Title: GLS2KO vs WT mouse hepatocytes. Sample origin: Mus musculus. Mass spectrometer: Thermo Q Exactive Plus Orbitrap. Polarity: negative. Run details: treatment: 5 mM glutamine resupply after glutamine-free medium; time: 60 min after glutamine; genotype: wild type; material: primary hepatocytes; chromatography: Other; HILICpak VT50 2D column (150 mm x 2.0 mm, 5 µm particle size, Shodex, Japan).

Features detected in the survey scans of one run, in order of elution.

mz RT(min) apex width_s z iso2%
127.0512 23.68 4.8e5 3 - -
161.0460 23.70 5.5e5 9 1 -
126.7592 23.71 5.2e5 4 - -
75.0089 23.75 4.7e6 59 1 -
133.0145 23.96 2.8e7 12 1 1
260.9271 23.96 4.6e5 11 1 -
115.0040 23.97 2.1e6 12 1 -
89.0247 23.99 3.3e5 16 - -
127.0516 24.02 4.8e5 7 - -
126.7592 24.10 5.5e5 7 - -
103.0403 24.13 3.8e5 300 1 -
127.0513 24.14 4.1e5 11 - -
126.9053 24.28 6.9e7 121 - -
98.9493 24.28 8.3e6 59 - -
158.9789 24.28 1.8e6 86 1 13
188.0569 24.34 3.8e6 15 - -
127.0514 24.54 4.5e5 4 - -
126.7592 24.55 5.4e5 4 - -
145.0146 24.57 4.7e5 24 - -
248.8438 24.68 5.2e5 17 - -
96.9699 24.76 4.2e5 52 - -
98.9493 24.80 7.4e6 18 1 -
172.0984 24.80 4.3e5 88 - -
127.0513 24.88 4.3e5 4 - -
127.0513 24.93 4.4e5 4 - -
126.7590 25.05 4.6e5 8 - -
127.0512 25.08 4.3e5 6 - -
276.7999 25.24 4.7e6 68 - -
127.0511 25.35 4.6e5 9 - -
126.7591 25.37 5.3e5 7 - -
127.0513 25.41 4.6e5 3 - -
126.7592 25.41 3.1e5 3 - -
75.0089 25.47 3.3e6 44 - -
127.0514 25.48 3.1e5 14 - -
126.7591 25.61 3.7e5 3 - -
126.9052 25.81 4.5e7 27 - -
346.0570 25.81 5.2e5 21 1 1
98.9493 25.87 5.8e6 38 - -
126.7592 26.19 4.8e5 4 - -
127.0513 26.19 4.7e5 4 - -
174.9565 26.21 5.5e5 14 - -
158.9789 26.24 3.7e5 34 - -
91.0039 26.54 3.0e5 14 - -
126.7595 26.63 4.1e5 4 - -
127.0516 26.68 4.3e5 3 - -
126.7590 26.72 4.3e5 5 - -
126.9053 27.01 5.7e7 161 - -
98.9493 27.01 6.0e6 148 - -
75.0089 27.01 4.4e6 168 - -
100.9463 27.01 2.0e6 148 1 -
172.0984 27.03 3.2e5 219 - -
259.0229 27.03 3.2e5 21 - -
127.0513 27.06 4.3e5 9 - -
126.7590 27.09 3.1e5 4 - -
127.0512 27.22 3.9e5 7 - -
126.7590 27.22 3.3e5 6 - -
248.8439 27.34 9.4e5 158 - -
127.0516 27.56 3.0e5 4 - -
126.7593 27.57 3.3e5 4 - -
127.0512 27.69 4.6e5 13 - -
126.7590 27.69 3.9e5 8 - -
371.9341 27.80 3.6e6 130 - -
127.0511 27.80 3.6e5 3 - -
126.7592 27.85 3.7e5 4 - -
126.7590 27.92 3.3e5 6 - -
91.0039 28.05 3.0e5 16 - -
126.7593 28.11 3.1e5 4 - -
127.0512 28.18 3.1e5 9 - -
276.7999 28.24 5.7e6 177 - -
126.7591 28.24 4.3e5 3 - -
126.7594 28.34 3.3e5 8 - -
91.0039 28.43 3.0e5 14 - -
126.7590 28.58 3.0e5 10 - -
75.0090 28.61 2.9e6 4 - -
127.0512 28.70 4.3e5 11 - -
126.7591 28.76 4.8e5 3 - -
127.0512 29.01 3.9e5 12 - -
380.7153 29.05 5.9e5 210 - -
127.0513 29.23 3.6e5 10 - -
174.9565 29.24 4.0e6 85 - -
242.9440 29.43 4.0e5 106 - -
127.0514 29.56 4.2e5 5 - -
75.0089 30.04 4.4e6 70 - -
174.0776 30.04 7.2e5 486 - -
126.9053 30.27 3.3e7 19 - -
98.9493 30.27 1.9e6 19 1 33
75.0089 30.43 4.9e6 19 1 -
194.8929 30.46 5.1e5 269 - -
112.9859 30.67 2.5e6 409 - -
75.0089 31.00 4.5e6 8 1 -
316.7401 31.03 9.4e5 163 - -
224.9036 31.03 6.3e5 140 - -
194.8929 31.03 5.4e5 63 1 -
318.7383 31.03 4.2e5 119 - -
191.0203 32.10 1.2e6 6 1 1
611.1489 32.10 7.9e5 7 1 5
224.9036 32.31 5.4e5 178 - -
276.7999 32.43 7.8e5 124 - -
126.9053 32.79 2.2e7 41 - -
194.8929 32.79 5.3e5 175 - -
75.0089 32.80 4.2e6 41 - -
112.9859 32.80 2.3e6 90 1 1
126.9053 33.32 2.0e7 102 - -
75.0089 33.32 4.4e6 98 - -
98.9493 33.32 4.8e5 28 - -
98.9493 33.80 3.3e5 69 - -
112.9859 34.10 2.1e6 321 - -
126.9053 35.01 1.3e7 257 - -
75.0089 35.01 3.0e6 112 - -
75.0089 37.17 2.0e6 183 - -
75.0089 40.17 1.9e6 80 - -
112.9859 40.73 1.3e6 80 - -
126.9053 40.82 8.1e6 80 - -
112.9859 45.29 1.3e6 422 - -
293.1767 48.41 6.3e5 8 1 1
119.0353 48.41 4.4e5 15 1 -
75.0089 48.42 4.8e6 28 1 1
174.0776 48.42 1.5e6 14 1 1
316.7402 48.42 6.5e5 19 - -
102.0563 48.42 5.9e5 15 1 -
207.1396 48.42 3.9e5 8 1 -
117.0197 48.42 2.9e5 27 - -
171.0668 48.43 5.0e5 10 1 -
126.7591 48.45 3.0e5 4 - -
182.9891 48.51 4.8e5 12 1 -
197.8085 48.53 3.0e5 13 1 43
127.0513 48.54 4.5e5 5 - -
126.7589 48.54 3.1e5 5 - -
194.0827 48.57 2.1e6 6 1 -
193.0875 48.62 6.3e5 5 1 -
563.5561 48.63 4.0e5 15 1 -
276.7999 48.72 1.4e6 28 - -
100.9463 48.74 2.5e6 16 - -
138.0199 48.74 4.4e5 8 1 -
127.0513 48.74 4.1e5 8 - -
126.7589 48.80 3.7e5 5 - -
270.8128 48.84 3.2e5 36 - -
371.9340 48.85 5.5e6 37 1 -
380.7153 48.85 1.1e6 47 - -
248.8438 48.85 4.1e5 27 - -
144.9650 48.90 3.2e6 4 - -
301.9904 48.94 5.0e5 32 - -
356.8979 48.94 4.1e5 30 - -
126.7589 48.94 2.9e5 6 - -
126.9053 49.03 5.2e7 59 - -
91.0039 49.03 3.9e5 82 - -
325.1853 49.09 7.1e5 7 1 5
254.8179 49.09 3.5e5 26 - -
168.9898 49.14 4.2e5 7 1 -
126.7590 49.14 3.0e5 6 - -
311.1695 49.18 1.1e6 6 1 3
148.9528 49.18 1.1e6 6 - -
328.9108 49.18 3.2e5 23 - -
327.9075 49.24 8.2e6 26 - -
341.9233 49.24 2.9e6 26 1 -
343.9779 49.24 1.3e6 28 1 30
355.9390 49.24 5.6e5 23 - -
297.1539 49.24 5.2e5 6 1 5
299.9514 49.34 3.7e6 11 1 31
313.9671 49.34 1.3e6 10 1 26
98.8490 49.38 3.5e5 8 - -
290.0050 49.41 4.6e5 8 - -
300.0267 49.43 2.0e6 8 1 62
275.9893 49.43 1.2e6 10 - -
102.9505 49.43 5.2e5 8 - -
101.0498 49.43 3.1e5 3 - -
98.9493 49.44 1.9e8 8 1 33
271.9951 49.45 1.2e7 10 1 64
286.0109 49.45 5.3e6 8 1 62
99.0498 49.50 1.1e6 3 - -
98.8485 49.50 1.0e6 3 - -
101.0498 49.50 3.5e5 4 - -
100.8423 49.50 3.3e5 3 - -
316.0218 49.51 1.4e6 19 - -
373.9912 49.52 7.1e5 15 1 61
299.9514 49.54 4.1e6 11 1 29
318.0188 49.54 9.5e5 18 1 15
220.8879 49.54 5.3e5 12 - -
222.8850 49.54 3.2e5 12 - -
313.9671 49.55 1.4e6 9 1 30
343.9779 49.60 1.1e6 10 1 31
99.0498 49.60 4.6e5 3 - -
127.0513 49.60 4.5e5 3 - -
98.8485 49.60 4.0e5 4 - -
112.9859 49.64 7.9e5 15 1 -
248.8438 49.67 3.4e5 12 - -
126.7591 49.74 5.0e5 8 - -
126.9053 49.81 9.0e7 17 - -
127.0512 49.89 6.3e5 5 - -
127.0516 49.94 5.3e5 4 - -
126.7599 49.94 3.9e5 5 - -
126.7591 49.95 8.9e5 4 - -
356.8979 49.98 1.0e6 43 1 -
126.7591 50.01 1.1e6 3 - -
127.0514 50.01 1.0e6 9 - -
360.7157 50.02 5.5e5 9 - -
362.7155 50.02 4.9e5 8 - -
126.7590 50.08 5.1e5 3 - -
126.7597 50.15 6.0e5 8 - -
127.0520 50.16 3.9e5 4 - -
